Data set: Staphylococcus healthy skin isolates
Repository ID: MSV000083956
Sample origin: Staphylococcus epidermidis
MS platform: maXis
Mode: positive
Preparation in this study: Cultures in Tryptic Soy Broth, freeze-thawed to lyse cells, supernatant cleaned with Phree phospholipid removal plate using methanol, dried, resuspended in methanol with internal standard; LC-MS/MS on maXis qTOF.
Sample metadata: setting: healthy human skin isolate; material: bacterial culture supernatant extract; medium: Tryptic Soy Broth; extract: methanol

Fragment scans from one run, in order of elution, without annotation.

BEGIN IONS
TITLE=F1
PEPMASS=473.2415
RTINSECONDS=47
229.1545 100
231.1706 32
245.0944 27
181.0966 19
230.1601 9
473.2350 7
242.1881 4
227.1002 4
246.0978 4
471.2467 3
262.1066 3
244.0972 3
232.1744 3
247.1304 3
END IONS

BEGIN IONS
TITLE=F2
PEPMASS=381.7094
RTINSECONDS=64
136.0744 100
381.7086 45
215.1386 41
292.1265 38
240.1333 29
181.0945 25
239.1473 25
129.1014 24
380.1899 22
275.1017 14
137.0767 11
264.1319 10
156.0756 8
239.1168 8
END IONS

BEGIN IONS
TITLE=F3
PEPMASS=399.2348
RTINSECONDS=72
399.2309 100
205.0967 16
188.0707 15
197.1283 14
158.0924 12
175.1208 9
382.2042 4
205.0694 4
271.1702 3
183.1045 3
158.0731 3
225.1248 3
230.1103 3
184.1139 2
END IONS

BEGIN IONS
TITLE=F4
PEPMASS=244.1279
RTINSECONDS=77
244.1283 100
227.0969 17
181.1013 14
167.0910 12
121.0828 12
147.1141 11
86.0741 11
204.1406 10
129.1045 10
147.0805 9
240.1275 9
217.1222 9
129.0799 8
226.1549 8
END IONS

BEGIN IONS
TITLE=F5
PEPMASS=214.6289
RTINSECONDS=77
130.0506 100
84.0436 33
185.1320 25
115.0896 17
166.1224 15
185.9792 13
129.9869 13
211.1517 13
168.0938 12
213.0817 12
157.1324 12
170.0996 11
188.1236 11
86.0626 11
END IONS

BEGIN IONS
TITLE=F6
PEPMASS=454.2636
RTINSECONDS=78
454.2628 100
244.1282 76
215.1400 45
228.1302 40
229.1512 28
211.1079 19
229.1165 13
102.0571 8
240.1331 8
436.2239 7
227.1050 6
323.1421 6
129.1002 5
183.1143 5
END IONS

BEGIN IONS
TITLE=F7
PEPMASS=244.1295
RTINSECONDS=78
244.1311 100
130.0871 33
217.1332 32
147.0623 29
175.1226 25
239.1509 21
179.1203 18
147.0816 17
181.1012 17
146.0673 17
230.1498 17
227.1165 16
229.1139 16
183.0728 16
END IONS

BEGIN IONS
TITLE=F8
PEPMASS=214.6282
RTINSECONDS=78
130.0485 100
157.1308 33
173.1093 30
158.1316 28
167.0853 26
112.0503 24
187.1457 21
85.0497 20
195.1229 20
204.1341 20
183.0488 19
213.0804 16
171.1608 15
142.0516 15
END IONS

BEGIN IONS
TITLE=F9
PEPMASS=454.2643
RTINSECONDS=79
454.2663 100
244.1281 68
215.1382 64
229.1177 27
211.1070 23
229.1531 20
228.1314 20
240.1252 12
436.2265 11
183.1110 9
227.1042 8
216.1359 7
212.1029 7
169.1019 6
END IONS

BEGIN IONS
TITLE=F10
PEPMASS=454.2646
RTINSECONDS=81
454.2664 100
244.1283 98
215.1381 67
229.1196 32
229.1537 31
228.1317 22
211.1070 18
180.0699 17
436.2299 13
183.1133 9
240.1382 8
216.1426 8
452.2235 7
254.1469 7
END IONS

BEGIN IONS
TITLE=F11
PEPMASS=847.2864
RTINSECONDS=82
847.2783 100
244.1242 22
749.3124 17
276.1344 16
241.0768 15
328.1176 14
345.1552 14
474.1793 13
457.1636 13
258.1091 11
807.9975 11
229.1573 11
310.1033 11
264.0936 9
END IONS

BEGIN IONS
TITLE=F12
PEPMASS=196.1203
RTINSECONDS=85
120.0818 100
130.0859 51
169.1322 34
98.0602 34
137.0682 25
103.0493 20
112.0874 19
147.1106 19
124.1112 14
129.1024 11
END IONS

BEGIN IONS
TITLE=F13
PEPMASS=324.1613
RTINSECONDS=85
272.1349 100
229.1540 43
183.1507 28
112.0890 13
166.0626 13
271.1508 12
181.0998 11
116.0714 11
273.1390 11
200.1565 9
136.0736 9
195.0761 8
256.1559 8
211.1474 8
END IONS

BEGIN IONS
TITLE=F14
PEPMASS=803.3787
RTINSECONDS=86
803.3769 100
244.1298 48
444.2277 20
332.1453 20
582.3216 19
574.2880 14
472.2389 12
575.2979 10
428.2551 10
241.1191 7
316.1869 7
372.1517 7
575.2446 6
327.1724 6
END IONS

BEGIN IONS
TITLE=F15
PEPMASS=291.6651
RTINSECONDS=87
215.1372 100
283.1516 70
129.1032 67
118.0880 51
240.1324 48
247.1538 40
240.0995 33
219.1598 33
260.1462 32
247.1088 23
84.0415 22
129.0679 18
195.0771 18
222.1209 14
END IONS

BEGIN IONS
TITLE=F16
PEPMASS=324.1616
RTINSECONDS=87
272.1346 100
229.1538 36
183.1498 23
301.1577 21
244.1402 14
273.1403 10
213.0853 10
255.1094 9
183.1264 9
230.1600 8
269.1616 7
322.1713 7
118.0872 6
195.0759 6
END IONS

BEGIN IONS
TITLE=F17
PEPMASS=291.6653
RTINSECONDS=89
240.1310 100
215.1370 95
129.1019 77
118.0855 73
283.1543 47
240.1001 35
260.1471 28
241.1302 21
221.1750 20
247.1031 18
169.1381 18
245.1476 18
254.1492 17
166.0849 17
END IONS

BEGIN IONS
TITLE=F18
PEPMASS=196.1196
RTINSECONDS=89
120.0821 100
169.1362 27
121.0875 23
120.0651 16
196.1169 12
133.0634 12
84.0786 11
151.0776 11
130.0681 10
140.0532 10
146.9555 9
141.0668 8
120.0456 8
168.1604 7
END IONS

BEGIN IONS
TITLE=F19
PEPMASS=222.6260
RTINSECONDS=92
130.0494 100
173.1287 69
115.0872 34
201.1231 22
84.0445 16
185.1639 13
213.1629 13
213.0849 11
166.1197 9
131.0367 7
202.1265 7
102.0529 6
128.1087 5
183.1492 5
END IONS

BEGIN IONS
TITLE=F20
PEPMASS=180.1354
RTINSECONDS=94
147.1085 100
86.0965 77
163.0876 50
111.0785 31
85.0873 30
165.1330 24
150.0350 20
133.0745 14
END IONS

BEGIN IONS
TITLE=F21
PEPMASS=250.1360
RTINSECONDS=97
120.0803 100
219.1492 80
156.0740 76
235.1153 63
110.0739 21
178.0848 21
121.0857 21
129.1015 16
104.0537 14
247.1459 13
200.1403 13
120.0550 12
167.1246 11
178.1290 11
END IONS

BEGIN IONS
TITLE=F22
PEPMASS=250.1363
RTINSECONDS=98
120.0801 100
219.1453 36
156.0786 28
104.0509 20
235.1182 20
247.1374 13
110.0700 13
178.0879 12
156.0534 11
86.0940 11
226.1560 10
157.0811 10
129.1088 8
183.1530 8
END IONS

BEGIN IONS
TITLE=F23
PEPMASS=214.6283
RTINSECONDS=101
130.0503 100
157.1345 43
185.1278 22
166.1219 21
84.0432 16
101.0712 14
197.1308 14
102.0591 13
116.0736 12
84.0304 11
131.0496 10
115.0888 9
199.1040 8
169.1374 7
END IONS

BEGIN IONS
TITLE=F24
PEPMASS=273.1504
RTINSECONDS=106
173.1277 100
129.1035 96
266.1107 72
230.1142 67
118.0853 60
231.1155 59
169.1355 52
86.0974 51
101.0713 46
185.1239 46
119.0852 44
225.0947 41
215.1442 40
215.1224 39
END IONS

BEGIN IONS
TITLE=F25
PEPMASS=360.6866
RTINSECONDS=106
360.6879 100
116.0698 95
110.0709 62
129.1027 48
227.1710 40
244.1266 34
247.1238 27
199.1781 23
176.1228 19
337.1523 17
253.1325 16
243.1399 14
235.1145 14
289.1505 13
END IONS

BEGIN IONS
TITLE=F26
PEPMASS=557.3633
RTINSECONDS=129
557.3631 100
217.1167 85
442.3015 19
230.1498 16
231.0968 16
329.2169 14
344.1822 11
203.1006 10
215.1388 9
330.2016 9
197.1287 8
369.2495 7
314.2068 6
244.1256 5
END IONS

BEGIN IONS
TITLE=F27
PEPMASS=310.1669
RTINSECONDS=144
104.0525 100
244.1637 75
217.1342 21
310.1664 14
245.1710 13
147.1122 13
245.1292 11
226.1535 8
120.0810 8
105.0560 8
129.1031 7
201.1068 6
251.1206 6
130.0868 4
END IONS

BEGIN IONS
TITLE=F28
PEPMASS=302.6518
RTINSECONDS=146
116.0696 100
171.1120 43
233.1256 22
261.1153 21
285.1200 19
261.1375 16
159.0940 13
283.1011 12
102.0515 10
104.0528 8
226.1126 8
212.1369 8
209.0971 7
202.0618 7
END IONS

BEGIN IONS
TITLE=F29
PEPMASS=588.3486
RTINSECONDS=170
588.3491 100
351.1995 52
496.2752 51
263.1466 41
183.1482 35
266.1156 29
211.1422 23
379.1967 23
235.1522 19
326.2077 16
473.2847 16
229.1546 15
497.2766 13
235.1169 10
END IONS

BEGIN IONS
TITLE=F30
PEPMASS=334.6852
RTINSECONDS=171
201.1235 100
229.1543 45
212.1040 38
229.1174 16
202.1276 13
86.0966 12
230.1563 8
184.1097 7
167.0801 6
309.1522 5
195.0779 5
326.1681 5
183.1491 3
203.1277 3
END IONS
